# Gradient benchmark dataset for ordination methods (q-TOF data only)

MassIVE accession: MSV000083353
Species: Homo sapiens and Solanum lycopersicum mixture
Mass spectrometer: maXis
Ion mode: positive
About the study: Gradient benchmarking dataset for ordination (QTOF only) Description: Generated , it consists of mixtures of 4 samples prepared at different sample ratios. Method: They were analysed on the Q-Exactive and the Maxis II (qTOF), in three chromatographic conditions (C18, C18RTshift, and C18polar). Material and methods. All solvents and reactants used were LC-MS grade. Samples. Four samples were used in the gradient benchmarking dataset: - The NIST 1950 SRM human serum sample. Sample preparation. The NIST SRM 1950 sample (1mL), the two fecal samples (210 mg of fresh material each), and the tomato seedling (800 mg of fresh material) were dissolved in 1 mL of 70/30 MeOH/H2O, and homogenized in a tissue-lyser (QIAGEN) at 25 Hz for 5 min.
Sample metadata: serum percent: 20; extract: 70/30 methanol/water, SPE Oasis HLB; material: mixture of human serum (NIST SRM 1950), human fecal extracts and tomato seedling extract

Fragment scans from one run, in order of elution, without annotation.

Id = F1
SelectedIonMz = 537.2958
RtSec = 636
'523.2790' '14'
'510.2889' '41'
'509.2897' '100'
'508.2639' '12'
'494.2708' '20'
'449.2282' '11'
'437.2679' '34'
'259.0474' '14'
'171.0294' '14'
'104.1087' '16'

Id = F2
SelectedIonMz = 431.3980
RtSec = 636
'203.1430' '10'
'189.1262' '36'
'174.1045' '5'
'150.0993' '11'
'149.0958' '100'
'121.1003' '4'

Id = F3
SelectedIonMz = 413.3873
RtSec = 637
'203.1420' '7'
'190.1303' '7'
'189.1263' '67'
'175.1105' '10'
'174.1032' '6'
'150.0991' '9'
'149.0956' '100'

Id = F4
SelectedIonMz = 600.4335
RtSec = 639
'233.1517' '78'
'221.1512' '80'
'197.1323' '82'
'185.1318' '89'
'183.1161' '79'
'171.1173' '100'
'159.1172' '70'
'157.1017' '99'
'145.1014' '91'
'119.0845' '76'

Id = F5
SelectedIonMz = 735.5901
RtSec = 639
'405.2994' '17'
'397.2249' '7'
'381.7851' '6'
'380.2855' '15'
'379.2797' '100'
'378.2694' '14'
'377.2651' '43'
'337.2024' '5'
'184.0740' '18'
'151.1518' '4'

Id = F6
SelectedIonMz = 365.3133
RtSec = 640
'147.1174' '29'
'135.1150' '77'
'133.1002' '39'
'121.0989' '84'
'109.0998' '57'
'107.0852' '100'
'105.0689' '66'
'95.0840' '91'
'93.0689' '51'
'91.0535' '41'

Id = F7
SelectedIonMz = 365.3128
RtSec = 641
'135.1159' '65'
'133.1002' '36'
'121.1000' '63'
'119.0837' '36'
'109.0998' '62'
'107.0840' '48'
'105.0687' '36'
'95.0847' '100'
'93.0690' '57'
'91.0529' '37'

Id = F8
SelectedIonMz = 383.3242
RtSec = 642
'135.1163' '71'
'133.1012' '56'
'121.1004' '100'
'119.0840' '45'
'109.1004' '64'
'107.0843' '66'
'105.0693' '45'
'95.0844' '90'
'93.0689' '62'
'91.0530' '44'

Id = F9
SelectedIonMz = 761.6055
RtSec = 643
'406.3021' '25'
'405.2975' '100'
'380.2868' '12'
'379.2818' '43'
'377.2661' '16'
'184.0730' '26'

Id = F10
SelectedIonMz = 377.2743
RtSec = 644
'351.2179' '100'
'317.2462' '57'
'295.2627' '59'
'199.1456' '76'
'195.0718' '58'
'179.0305' '57'
'149.0118' '58'
'107.0440' '67'
'105.0680' '80'
'91.0562' '69'

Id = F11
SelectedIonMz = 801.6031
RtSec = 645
'799.4493' '7'
'420.2794' '27'
'419.2772' '100'
'411.2033' '8'
'406.3007' '7'
'405.2988' '36'
'403.2744' '7'
'402.2667' '10'
'401.2661' '17'
'337.2066' '8'

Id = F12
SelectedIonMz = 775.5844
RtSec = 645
'611.4626' '8'
'420.2780' '30'
'419.2787' '100'
'419.2214' '6'
'406.3000' '10'
'405.2993' '16'
'401.2690' '54'
'379.2770' '13'
'378.2703' '21'
'377.2675' '49'

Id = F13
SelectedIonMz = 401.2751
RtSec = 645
'337.2061' '54'
'309.9502' '33'
'299.2294' '34'
'269.9375' '46'
'149.9884' '35'
'148.9641' '41'
'133.9727' '100'
'125.0176' '45'
'115.9626' '55'
'113.0602' '45'

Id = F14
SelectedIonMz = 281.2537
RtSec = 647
'147.1166' '80'
'133.1005' '98'
'121.1012' '73'
'119.0838' '91'
'109.1000' '97'
'107.0851' '100'
'105.0695' '81'
'95.0850' '88'
'93.0685' '46'
'91.0531' '51'

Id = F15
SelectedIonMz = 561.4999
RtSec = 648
'263.2367' '77'
'245.2263' '100'
'175.1469' '57'
'161.1321' '50'
'147.1167' '48'
'133.0997' '49'
'123.1152' '39'
'109.1001' '51'
'97.1004' '43'
'95.0843' '55'

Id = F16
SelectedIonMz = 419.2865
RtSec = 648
'417.3160' '29'
'359.2543' '100'
'335.1854' '19'
'255.2174' '16'
'226.9142' '24'
'211.9277' '21'
'161.1300' '19'
'152.0338' '14'
'136.0379' '18'
'119.0822' '16'

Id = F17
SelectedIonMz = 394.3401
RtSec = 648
'175.1472' '16'
'147.1142' '23'
'133.1025' '17'
'132.1004' '100'
'121.1003' '13'
'119.0859' '15'
'109.1010' '20'
'105.0705' '14'
'95.0846' '28'
'86.0950' '79'

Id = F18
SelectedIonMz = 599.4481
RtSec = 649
'355.2171' '7'
'352.2397' '6'
'338.2088' '24'
'337.2049' '100'
'319.1936' '24'
'221.1526' '7'
'165.0908' '4'
'157.1005' '5'

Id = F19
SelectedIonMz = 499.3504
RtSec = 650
'483.3312' '54'
'482.3323' '45'
'481.3306' '77'
'383.1841' '82'
'352.1937' '67'
'296.0609' '47'
'243.1693' '49'
'204.9990' '66'
'140.0692' '100'
'110.1045' '46'

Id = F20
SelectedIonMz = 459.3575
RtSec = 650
'355.2001' '12'
'337.2046' '26'
'205.1215' '29'
'203.1046' '14'
'191.1066' '13'
'177.0917' '14'
'166.0951' '11'
'165.0915' '100'
'163.1098' '15'
'149.0953' '25'

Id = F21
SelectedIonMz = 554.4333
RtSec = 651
'395.2469' '16'
'376.7776' '17'
'376.2734' '31'
'357.2310' '29'
'340.2233' '30'
'339.2215' '100'
'321.2093' '20'
'223.0507' '31'
'167.0230' '24'
'149.0124' '17'

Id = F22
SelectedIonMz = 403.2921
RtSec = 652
'354.1899' '57'
'287.9426' '59'
'259.0468' '97'
'240.0673' '58'
'203.0198' '75'
'197.0089' '54'
'174.9899' '55'
'172.0036' '59'
'148.9646' '66'
'95.0838' '100'

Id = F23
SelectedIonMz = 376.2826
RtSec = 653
'357.2308' '36'
'340.2214' '28'
'339.2201' '100'
'321.2118' '16'
'223.0519' '10'
'167.0242' '12'
'149.0112' '19'
'130.9972' '15'
'121.0632' '11'
'95.0833' '9'

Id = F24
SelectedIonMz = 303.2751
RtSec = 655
'145.1004' '54'
'133.1006' '45'
'131.0844' '83'
'121.1009' '41'
'119.0847' '58'
'107.0850' '45'
'105.0685' '85'
'95.0847' '76'
'93.0685' '64'
'91.0534' '100'

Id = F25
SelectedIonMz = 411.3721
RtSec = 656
'203.1795' '100'
'191.1780' '57'
'189.1632' '64'
'177.1624' '52'
'175.1480' '90'
'149.1311' '55'
'147.1165' '65'
'135.1161' '61'
'121.1003' '62'
'109.0999' '64'

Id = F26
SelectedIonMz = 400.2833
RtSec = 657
'378.2353' '17'
'377.2378' '54'
'360.2281' '20'
'359.2270' '100'
'343.2626' '15'
'303.2709' '18'
'133.0979' '16'
'119.0857' '18'
'98.9760' '20'
'95.0827' '15'

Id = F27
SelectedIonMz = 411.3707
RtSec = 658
'203.1793' '100'
'191.1789' '43'
'175.1469' '79'
'161.1317' '54'
'149.1315' '49'
'147.1154' '45'
'135.1150' '51'
'133.1001' '52'
'121.1000' '54'
'109.1006' '83'

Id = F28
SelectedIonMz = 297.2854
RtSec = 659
'247.2424' '27'
'149.1313' '42'
'135.1155' '100'
'121.0999' '82'
'109.0996' '42'
'107.0847' '66'
'97.0994' '29'
'97.0636' '33'
'95.0838' '44'
'93.0690' '55'

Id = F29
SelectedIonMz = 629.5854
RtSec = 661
'298.2815' '19'
'297.2789' '100'
'266.2563' '20'
'265.2530' '88'
'248.2457' '17'
'247.2422' '89'
'163.1485' '13'
'149.1321' '18'
'135.1160' '18'
'121.1002' '10'

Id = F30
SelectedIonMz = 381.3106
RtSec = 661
'321.2774' '53'
'285.2577' '61'
'173.1320' '50'
'145.1007' '70'
'135.1161' '49'
'121.1001' '100'
'109.0999' '55'
'107.0837' '58'
'105.0683' '53'
'95.0851' '50'

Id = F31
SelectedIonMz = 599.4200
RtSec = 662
'439.2172' '22'
'438.2260' '23'
'437.2196' '46'
'395.2074' '17'
'375.1985' '29'
'322.2835' '20'
'321.2787' '100'
'303.2689' '45'
'283.0468' '19'
'187.0262' '21'

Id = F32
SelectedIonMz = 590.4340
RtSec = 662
'401.2359' '50'
'400.7744' '25'
'400.2729' '62'
'378.2407' '25'
'377.2377' '94'
'360.2268' '24'
'359.2258' '85'
'321.2783' '54'
'219.1327' '60'
'210.1280' '100'

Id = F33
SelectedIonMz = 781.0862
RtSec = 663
'404.2852' '15'
'403.2818' '100'
'400.7757' '10'
'400.2741' '20'
'210.1276' '5'

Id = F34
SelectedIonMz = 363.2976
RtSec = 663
'285.2567' '81'
'247.2428' '50'
'159.1166' '91'
'147.1160' '56'
'145.1004' '92'
'135.1161' '58'
'121.1005' '100'
'107.0840' '49'
'105.0687' '57'
'95.0847' '52'

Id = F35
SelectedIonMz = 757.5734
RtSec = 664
'405.2884' '4'
'404.2846' '28'
'403.2817' '100'
'378.2712' '6'
'377.2650' '25'
'184.0727' '86'

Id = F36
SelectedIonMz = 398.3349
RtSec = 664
'378.2369' '20'
'377.2384' '100'
'360.2263' '21'
'359.2258' '77'
'335.2285' '27'
'321.2812' '51'
'116.9848' '27'
'113.0580' '23'
'109.1013' '24'
'95.0854' '29'

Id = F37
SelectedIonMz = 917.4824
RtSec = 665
'533.1531' '12'
'521.1772' '10'
'520.1702' '32'
'519.1724' '100'
'449.1341' '10'
'437.2185' '13'
'417.1452' '9'
'403.2797' '10'
'377.2356' '8'
'359.2288' '8'

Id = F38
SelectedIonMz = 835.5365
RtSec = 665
'574.4882' '23'
'573.4894' '69'
'455.2263' '17'
'420.2505' '18'
'419.2477' '80'
'402.2401' '29'
'401.2360' '100'
'377.2359' '89'
'359.2274' '63'
'184.0740' '23'

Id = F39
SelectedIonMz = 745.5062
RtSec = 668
'584.4352' '31'
'583.4378' '63'
'377.2659' '19'
'333.2408' '39'
'307.2273' '100'
'259.2047' '86'
'215.1804' '24'
'159.1169' '31'
'147.1152' '28'
'133.1005' '21'

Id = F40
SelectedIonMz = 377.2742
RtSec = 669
'296.2677' '11'
'295.2621' '28'
'201.0036' '10'
'189.0027' '9'
'149.1369' '8'
'140.9852' '8'
'125.0195' '28'
'113.0583' '100'
'95.0833' '11'
'95.0480' '20'

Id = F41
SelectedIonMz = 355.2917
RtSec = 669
'295.2626' '18'
'278.2553' '9'
'277.2532' '42'
'114.0621' '6'
'113.0585' '100'
'105.0692' '4'
'96.0503' '7'
'95.0480' '46'

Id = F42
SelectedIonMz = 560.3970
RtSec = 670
'295.2622' '29'
'278.2561' '26'
'277.2525' '100'
'209.0829' '18'
'199.0427' '11'
'197.0452' '20'
'187.0267' '11'
'183.0299' '16'
'173.0117' '11'
'113.0590' '28'

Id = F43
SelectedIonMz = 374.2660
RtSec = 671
'369.2286' '62'
'351.2213' '100'
'295.2670' '26'
'277.2530' '18'
'219.0182' '21'
'177.0051' '15'
'116.9844' '13'
'113.0597' '96'
'98.9731' '45'
'95.0465' '24'

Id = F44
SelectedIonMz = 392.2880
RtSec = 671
'375.2719' '4'
'374.2679' '17'
'348.2866' '5'
'154.0486' '14'
'138.0533' '5'
'137.0405' '9'
'136.0381' '100'
'110.0572' '9'
'108.0433' '22'

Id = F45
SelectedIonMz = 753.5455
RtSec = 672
'403.2809' '8'
'400.2533' '14'
'399.2507' '62'
'378.2697' '21'
'377.2665' '100'

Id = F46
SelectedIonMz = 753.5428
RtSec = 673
'403.2809' '4'
'401.2594' '4'
'400.2527' '14'
'399.2507' '78'
'378.2698' '27'
'377.2663' '100'
'125.0201' '4'

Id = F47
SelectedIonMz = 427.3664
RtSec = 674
'409.3465' '40'
'215.1799' '95'
'203.1785' '44'
'201.1633' '100'
'189.1631' '77'
'187.1486' '40'
'177.1623' '36'
'175.1479' '72'
'161.1322' '54'
'147.1160' '47'

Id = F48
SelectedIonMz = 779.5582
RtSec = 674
'405.2972' '11'
'404.2836' '27'
'403.2824' '100'
'401.2580' '9'
'400.2530' '28'
'399.2494' '95'
'392.2793' '16'
'184.0751' '4'

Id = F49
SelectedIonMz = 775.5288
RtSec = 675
'404.2781' '4'
'403.2837' '27'
'400.2531' '23'
'399.2512' '100'
'396.2820' '5'
'395.2771' '11'

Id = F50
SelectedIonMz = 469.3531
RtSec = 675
'409.3423' '17'
'213.0904' '32'
'189.1615' '14'
'189.0731' '21'
'188.0708' '100'
'187.1447' '15'
'177.1641' '12'
'175.1448' '16'
'161.1330' '12'
'159.0899' '27'

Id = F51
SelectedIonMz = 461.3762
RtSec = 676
'205.1230' '4'
'165.0908' '19'
'150.0986' '10'
'149.0957' '100'

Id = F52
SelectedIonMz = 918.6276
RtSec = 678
'864.5745' '4'
'526.3156' '7'
'509.3150' '5'
'508.3055' '17'
'492.3095' '5'
'491.2982' '28'
'490.2965' '100'
'338.2588' '5'
'337.2529' '24'
'319.2412' '11'

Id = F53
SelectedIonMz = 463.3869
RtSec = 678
'427.3577' '12'
'219.1368' '12'
'205.1218' '27'
'203.1069' '13'
'191.1057' '15'
'177.0906' '15'
'166.0948' '9'
'165.0905' '100'
'163.1106' '12'
'149.0950' '20'

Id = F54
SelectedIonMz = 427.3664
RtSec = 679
'217.1203' '6'
'205.1218' '20'
'203.1052' '14'
'191.1058' '21'
'177.0911' '20'
'166.0942' '12'
'165.0906' '100'
'163.1111' '13'
'149.0956' '13'
'137.0954' '6'

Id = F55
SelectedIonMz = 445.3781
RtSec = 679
'231.1372' '9'
'205.1212' '33'
'203.1071' '18'
'191.1064' '19'
'189.0922' '8'
'177.0906' '17'
'166.0932' '13'
'165.0905' '100'
'163.1115' '10'
'149.0948' '13'

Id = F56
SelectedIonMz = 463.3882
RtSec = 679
'427.3573' '13'
'231.1381' '10'
'205.1221' '25'
'203.1065' '14'
'191.1059' '16'
'177.0907' '17'
'166.0947' '11'
'165.0906' '100'
'163.1113' '10'
'149.0951' '13'

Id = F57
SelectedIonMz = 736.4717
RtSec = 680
'428.3672' '5'
'309.0946' '13'
'308.0911' '100'
'233.0589' '31'
'189.0340' '6'
'184.0715' '6'
'179.0485' '70'
'166.0952' '5'
'165.0909' '60'
'162.0215' '21'

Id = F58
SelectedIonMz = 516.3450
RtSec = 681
'239.0756' '4'
'238.0709' '47'
'196.0614' '15'
'179.0557' '12'
'178.0494' '100'
'161.0428' '4'
'160.0383' '39'
'134.0599' '31'
'132.0432' '12'

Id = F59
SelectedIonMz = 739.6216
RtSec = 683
'382.2996' '22'
'381.2974' '100'
'308.0909' '12'
'233.0569' '6'
'179.0476' '8'
'165.0917' '8'

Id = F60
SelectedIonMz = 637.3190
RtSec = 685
'582.2462' '31'
'581.2430' '100'
'526.1824' '15'
'525.1801' '44'
'469.1194' '11'
'394.0899' '6'
'393.0864' '51'
'337.0235' '48'
'239.0484' '7'
'147.1160' '9'

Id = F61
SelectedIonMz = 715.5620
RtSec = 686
'404.2804' '7'
'403.2799' '22'
'336.2597' '19'
'335.2549' '100'
'177.0511' '10'

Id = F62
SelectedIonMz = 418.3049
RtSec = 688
'250.1070' '9'
'246.1126' '11'
'236.0934' '9'
'232.0955' '16'
'222.0763' '10'
'218.0775' '11'
'154.0493' '21'
'152.0352' '31'
'136.0391' '100'
'108.0418' '10'

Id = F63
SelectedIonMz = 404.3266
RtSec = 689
'321.2836' '13'
'166.0857' '21'
'149.0606' '9'
'125.0169' '5'
'121.0838' '6'
'120.0798' '100'
'113.0582' '20'
'109.1003' '5'
'107.0137' '4'
'103.0544' '6'

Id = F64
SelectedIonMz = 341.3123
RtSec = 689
'263.2734' '5'
'137.1329' '10'
'123.1158' '25'
'110.1025' '6'
'109.0994' '51'
'97.1003' '14'
'96.0860' '7'
'95.0843' '100'
'83.0849' '7'
'81.0703' '20'

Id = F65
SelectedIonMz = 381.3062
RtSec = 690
'321.2801' '14'
'303.2682' '10'
'121.0983' '8'
'114.0594' '18'
'113.0590' '100'
'109.0982' '11'
'109.0637' '11'
'96.0520' '12'
'95.0850' '11'
'95.0488' '55'

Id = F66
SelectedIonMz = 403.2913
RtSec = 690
'400.3657' '29'
'393.9620' '26'
'306.9879' '33'
'244.9265' '30'
'204.9739' '28'
'133.9762' '46'
'125.0213' '52'
'120.0814' '74'
'117.9616' '59'
'113.0613' '100'

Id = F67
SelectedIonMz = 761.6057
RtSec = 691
'404.2846' '27'
'403.2815' '100'
'381.2976' '8'
'184.0732' '23'

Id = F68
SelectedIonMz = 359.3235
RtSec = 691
'281.2834' '11'
'123.1162' '18'
'111.1168' '6'
'110.1023' '6'
'109.1003' '91'
'97.0961' '8'
'96.0847' '12'
'95.0847' '100'
'93.0703' '9'
'81.0682' '8'

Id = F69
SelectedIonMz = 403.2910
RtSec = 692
'239.2000' '26'
'177.0882' '20'
'164.0818' '14'
'148.9614' '27'
'137.0591' '100'
'135.1133' '16'
'125.0196' '48'
'114.0642' '15'
'113.0585' '87'
'95.0507' '18'

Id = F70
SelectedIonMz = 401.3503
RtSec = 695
'191.1066' '13'
'177.0907' '35'
'163.0752' '12'
'138.0626' '8'
'137.0588' '100'
'109.0637' '5'

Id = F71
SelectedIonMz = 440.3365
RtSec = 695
'422.3242' '4'
'306.2836' '15'
'305.2821' '59'
'200.0778' '4'
'199.0745' '19'
'191.0013' '6'
'176.0400' '6'
'160.0483' '17'
'159.0370' '9'
'158.0333' '100'

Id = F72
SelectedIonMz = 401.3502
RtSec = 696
'191.1066' '11'
'177.0912' '32'
'163.0756' '11'
'151.0748' '4'
'138.0627' '8'
'137.0590' '100'
'109.0640' '5'

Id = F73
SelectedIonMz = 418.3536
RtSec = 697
'401.3386' '21'
'400.3330' '78'
'191.1056' '10'
'178.0944' '13'
'177.0903' '100'
'175.0752' '10'
'150.0668' '14'
'138.0658' '33'
'137.0585' '79'
'136.0502' '32'

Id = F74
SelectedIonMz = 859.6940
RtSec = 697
'857.6610' '19'
'443.3412' '4'
'442.3360' '26'
'441.3335' '100'
'440.3270' '53'

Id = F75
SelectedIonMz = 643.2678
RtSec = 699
'641.4340' '100'
'543.3901' '58'
'334.2179' '59'
'251.9881' '60'
'250.2214' '59'
'111.0006' '57'
'97.1018' '64'
'97.0543' '57'

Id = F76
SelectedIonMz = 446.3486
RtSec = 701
'428.3351' '7'
'205.1210' '16'
'192.1110' '7'
'191.1053' '36'
'177.0914' '14'
'175.1115' '7'
'165.0902' '31'
'152.0789' '10'
'151.0748' '100'
'150.0678' '12'

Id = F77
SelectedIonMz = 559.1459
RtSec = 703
'357.0620' '87'
'355.0670' '67'
'324.0379' '66'
'303.0448' '51'
'287.0081' '53'
'245.1577' '53'
'237.1054' '60'
'227.0505' '51'
'183.0346' '73'
'123.0415' '100'

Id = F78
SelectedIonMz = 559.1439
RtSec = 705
'357.0679' '95'
'301.0610' '100'
'300.0605' '67'
'299.0603' '38'
'288.0111' '33'
'227.0373' '62'
'226.0441' '43'
'225.0420' '69'
'224.0696' '47'
'223.0653' '59'

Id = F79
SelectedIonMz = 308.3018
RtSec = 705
'252.2345' '100'
'210.9206' '18'
'184.8889' '20'
'171.0154' '22'
'154.1167' '30'
'154.0827' '16'
'151.1509' '17'
'136.1156' '21'
'126.0895' '17'
'98.0585' '33'

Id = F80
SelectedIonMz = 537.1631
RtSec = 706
'357.0671' '22'
'356.0690' '34'
'355.0691' '85'
'303.0201' '33'
'300.0616' '25'
'299.0617' '100'
'286.0110' '25'
'285.0107' '100'
'225.0433' '92'
'223.0632' '80'

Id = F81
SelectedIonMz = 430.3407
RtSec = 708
'166.0853' '25'
'149.0916' '5'
'149.0602' '6'
'121.0852' '15'
'120.0800' '100'
'103.0547' '4'

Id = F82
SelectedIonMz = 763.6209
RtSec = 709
'408.3147' '11'
'407.3136' '45'
'380.2858' '24'
'379.2819' '100'
'184.0727' '13'

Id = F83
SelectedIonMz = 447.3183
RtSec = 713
'388.2878' '13'
'387.2876' '42'
'165.0912' '25'
'149.1328' '18'
'149.0956' '100'
'137.1322' '11'
'135.1153' '11'
'123.1153' '11'
'121.0991' '14'
'81.0699' '12'

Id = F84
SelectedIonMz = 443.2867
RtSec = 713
'441.3317' '100'
'440.3281' '89'
'383.2575' '30'
'165.0893' '61'
'158.0340' '59'
'152.0348' '23'
'136.0380' '34'
'121.1002' '24'
'107.0841' '24'
'95.0867' '47'

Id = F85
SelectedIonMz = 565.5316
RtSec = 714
'266.2570' '20'
'265.2519' '100'
'247.2412' '63'
'191.1797' '16'
'177.1631' '19'
'163.1474' '18'
'153.1275' '19'
'149.1324' '33'
'135.1154' '30'
'121.0998' '27'

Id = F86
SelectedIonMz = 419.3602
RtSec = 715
'400.3339' '12'
'191.1062' '25'
'178.0943' '11'
'177.0908' '100'
'163.0751' '17'
'150.0687' '7'
'149.0957' '7'
'138.0646' '21'
'137.0590' '100'
'136.0496' '13'

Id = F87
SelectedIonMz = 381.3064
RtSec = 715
'203.0228' '48'
'199.0249' '41'
'191.0004' '24'
'189.0052' '100'
'185.0104' '64'
'181.0515' '25'
'174.9902' '68'
'167.0362' '34'
'142.9994' '23'
'130.9996' '31'

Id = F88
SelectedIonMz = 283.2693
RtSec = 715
'149.1321' '56'
'135.1158' '85'
'121.0999' '91'
'109.1003' '53'
'107.0844' '100'
'97.1008' '30'
'97.0631' '40'
'95.0847' '49'
'93.0694' '66'
'91.0522' '34'

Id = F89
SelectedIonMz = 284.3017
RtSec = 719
'149.1323' '57'
'135.1157' '82'
'123.1149' '38'
'121.1029' '59'
'109.1003' '34'
'108.0891' '43'
'107.0843' '100'
'95.0845' '96'
'93.0713' '76'
'83.0840' '34'

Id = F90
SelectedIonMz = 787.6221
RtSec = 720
'785.4810' '11'
'407.3116' '5'
'406.3010' '25'
'405.2981' '100'
'185.0789' '7'
'184.0730' '62'

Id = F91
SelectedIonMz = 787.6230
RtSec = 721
'407.3084' '5'
'406.3009' '26'
'405.2972' '100'
'184.0727' '44'

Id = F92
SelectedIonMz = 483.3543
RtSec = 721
'481.3619' '100'
'306.9412' '29'
'291.9402' '29'
'253.0004' '29'
'229.8856' '32'
'197.0966' '28'
'194.0462' '32'
'153.9915' '37'
'135.9698' '28'
'132.9579' '36'

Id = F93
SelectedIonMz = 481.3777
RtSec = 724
'302.1700' '99'
'195.0766' '100'
'189.9602' '99'
'135.0156' '94'

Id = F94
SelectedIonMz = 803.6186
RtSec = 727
'423.2968' '4'
'422.2965' '26'
'421.2917' '97'
'406.3007' '26'
'405.2979' '100'

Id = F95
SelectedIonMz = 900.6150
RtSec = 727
'865.5814' '35'
'864.5692' '50'
'509.3049' '37'
'508.3057' '100'
'492.3133' '41'
'357.2776' '28'
'356.2631' '27'
'355.2632' '92'
'337.2544' '45'
'309.2553' '50'

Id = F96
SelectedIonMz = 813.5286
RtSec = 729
'536.2947' '4'
'535.2897' '11'
'520.2956' '5'
'519.2909' '13'
'405.2947' '7'
'337.2777' '5'
'186.9475' '10'
'185.0782' '8'
'184.0719' '100'

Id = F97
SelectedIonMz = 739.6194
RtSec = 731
'736.4730' '4'
'383.3095' '5'
'382.3013' '21'
'381.2977' '100'
'342.2847' '5'
'338.2829' '6'
'337.2718' '15'
'307.2846' '9'
'306.2772' '36'
'189.0117' '5'

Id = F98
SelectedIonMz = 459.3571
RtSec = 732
'414.3504' '5'
'205.1223' '12'
'191.1066' '6'
'189.0911' '5'
'177.0896' '8'
'166.0941' '11'
'165.0908' '100'
'164.0845' '4'
'149.0941' '4'
'137.0959' '8'

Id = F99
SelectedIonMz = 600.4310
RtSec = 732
'340.2378' '26'
'299.2031' '18'
'287.2002' '20'
'247.1706' '18'
'222.1568' '18'
'221.1536' '100'
'203.1440' '31'
'181.1227' '19'
'165.0921' '47'
'163.1098' '19'

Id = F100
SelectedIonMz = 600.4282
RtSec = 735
'440.2918' '14'
'340.2398' '23'
'247.1698' '18'
'222.1570' '14'
'221.1537' '100'
'203.1428' '25'
'181.1217' '14'
'165.0908' '54'
'163.1112' '15'
'145.1008' '15'

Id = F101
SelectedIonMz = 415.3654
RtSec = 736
'273.2223' '10'
'255.2100' '8'
'205.1231' '9'
'191.1064' '35'
'177.0907' '13'
'165.0901' '4'
'161.1320' '9'
'152.0768' '11'
'151.0749' '100'
'123.0808' '7'

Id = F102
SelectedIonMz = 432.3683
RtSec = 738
'415.3506' '12'
'414.3495' '43'
'191.1066' '28'
'177.0899' '5'
'152.0790' '12'
'151.0744' '100'
'150.0659' '20'

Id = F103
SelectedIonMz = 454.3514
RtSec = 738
'306.2866' '28'
'305.2840' '73'
'283.2693' '22'
'213.0806' '43'
'201.1644' '25'
'172.0488' '100'
'161.1333' '40'
'151.0737' '20'
'133.1006' '34'
'93.0706' '19'

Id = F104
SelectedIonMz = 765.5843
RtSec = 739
'729.5465' '11'
'373.2753' '12'
'358.2834' '17'
'357.2784' '100'
'356.2676' '14'
'355.2633' '55'
'337.2513' '14'
'309.2588' '17'
'247.1700' '6'
'184.0726' '10'

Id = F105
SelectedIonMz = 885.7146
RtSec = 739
'456.3488' '4'
'455.3468' '32'
'454.3413' '100'

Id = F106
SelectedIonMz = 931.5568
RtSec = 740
'811.5348' '7'
'770.4908' '8'
'769.4762' '13'
'682.3585' '17'
'681.3433' '55'
'655.3226' '7'
'654.3218' '31'
'653.3155' '100'
'653.2480' '10'
'347.0894' '7'

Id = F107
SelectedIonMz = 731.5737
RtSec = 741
'729.4278' '8'
'358.2835' '16'
'357.2782' '48'
'355.2586' '5'
'229.1935' '5'
'184.0731' '100'
'184.0288' '5'
'175.1111' '7'
'147.1198' '5'
'93.0668' '6'

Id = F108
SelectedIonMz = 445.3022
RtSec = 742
'385.2673' '52'
'359.0715' '19'
'303.2605' '20'
'205.1221' '31'
'177.0934' '22'
'166.0997' '31'
'165.0911' '100'
'149.1004' '26'
'137.0956' '31'
'131.0819' '32'

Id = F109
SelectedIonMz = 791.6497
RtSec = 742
'789.5574' '57'
'788.5397' '11'
'408.3197' '29'
'408.2622' '7'
'407.3138' '100'
'397.2713' '7'
'367.1744' '6'
'299.2607' '14'
'185.0757' '10'
'184.0713' '36'

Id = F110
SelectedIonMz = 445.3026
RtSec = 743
'385.2704' '100'
'303.2615' '10'
'285.2615' '13'
'177.0928' '10'
'167.0719' '11'
'165.0927' '34'
'161.1283' '11'
'149.0997' '10'
'123.0810' '15'
'97.0983' '13'

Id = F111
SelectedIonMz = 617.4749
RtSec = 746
'615.4521' '23'
'558.0161' '21'
'540.0096' '100'
'477.9900' '41'
'475.9897' '43'
'455.9868' '32'
'413.9810' '34'
'393.9693' '48'
'351.9614' '17'
'331.9559' '29'

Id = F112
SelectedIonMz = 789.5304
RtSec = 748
'787.1491' '10'
'610.4526' '9'
'609.4520' '16'
'407.3138' '14'
'336.2606' '9'
'335.2591' '32'
'275.2002' '16'
'220.1781' '9'
'219.1736' '33'
'184.0721' '100'

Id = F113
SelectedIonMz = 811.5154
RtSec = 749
'519.2952' '7'
'315.1917' '4'
'185.0772' '7'
'184.0725' '100'

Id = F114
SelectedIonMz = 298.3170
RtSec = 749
'267.0208' '47'
'144.1366' '42'
'141.0338' '36'
'121.1013' '42'
'116.1046' '100'

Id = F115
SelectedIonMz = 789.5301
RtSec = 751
'610.4543' '15'
'609.4486' '48'
'407.3134' '43'
'349.2364' '14'
'336.2599' '16'
'335.2581' '48'
'275.1994' '35'
'220.1756' '15'
'219.1746' '68'
'184.0726' '100'

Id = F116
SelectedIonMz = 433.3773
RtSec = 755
'205.1221' '7'
'191.1070' '15'
'177.0917' '4'
'152.0780' '10'
'151.0745' '100'

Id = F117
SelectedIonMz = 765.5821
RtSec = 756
'392.2903' '16'
'391.2839' '26'
'373.2744' '82'
'358.2811' '26'
'357.2798' '65'
'356.2663' '17'
'355.2630' '51'
'310.2614' '18'
'309.2546' '59'
'184.0720' '100'

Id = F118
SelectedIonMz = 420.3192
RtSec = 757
'402.3091' '11'
'376.3199' '6'
'154.0480' '13'
'137.0405' '8'
'136.0387' '100'
'123.1149' '4'
'110.0619' '7'
'108.0427' '13'
